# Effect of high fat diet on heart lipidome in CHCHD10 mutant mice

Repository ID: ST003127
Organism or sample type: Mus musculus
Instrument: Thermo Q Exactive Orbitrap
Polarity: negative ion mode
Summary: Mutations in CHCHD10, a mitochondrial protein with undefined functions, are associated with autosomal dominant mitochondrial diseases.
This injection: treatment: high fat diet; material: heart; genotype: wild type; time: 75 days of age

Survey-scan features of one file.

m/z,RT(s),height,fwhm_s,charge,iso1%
473.2823,949,7.1e4,28,1,50
1530.0701,949,6.9e4,9,1,94
816.5204,949,6.5e4,10,-,-
950.4479,949,5.6e4,8,-,-
949.4411,949,5.4e4,7,-,-
1552.0441,949,5.0e4,8,1,124
669.4499,949,4.6e4,10,-,-
784.5496,949,4.6e4,12,-,-
1542.0532,949,4.1e4,9,-,-
379.2681,949,3.8e4,14,-,-
853.4674,949,3.8e4,9,-,-
842.4961,950,7.7e4,9,-,-
924.5009,950,6.8e4,8,-,-
690.0047,950,6.3e4,33,-,-
340.2028,950,5.3e4,29,-,-
740.5236,950,4.7e4,7,-,-
863.4589,950,4.4e4,8,-,-
1545.0727,950,4.3e4,8,-,-
856.5094,951,2.5e5,8,1,72
873.4993,951,1.3e5,7,-,-
795.5582,951,1.2e5,7,1,40
1029.5371,951,5.9e4,7,-,-
880.5888,951,5.1e4,7,-,-
1014.5580,951,4.4e4,5,-,-
751.5292,951,4.4e4,9,-,-
732.5632,951,4.0e4,6,-,-
893.5665,953,5.5e5,8,1,44
866.5474,953,2.7e5,7,-,-
1012.5511,953,2.2e5,7,-,-
961.5516,953,1.6e5,7,-,-
960.5359,953,1.2e5,7,-,-
1585.1195,953,1.0e5,7,1,79
1006.5334,953,9.6e4,7,1,69
928.5451,953,6.7e4,7,-,-
650.9486,953,6.4e4,13,-,-
864.5760,953,5.5e4,10,1,67
924.5603,954,3.2e5,9,1,57
1221.7473,954,2.3e5,9,1,70
778.5695,954,2.1e5,8,1,53
820.5510,954,1.1e5,10,-,-
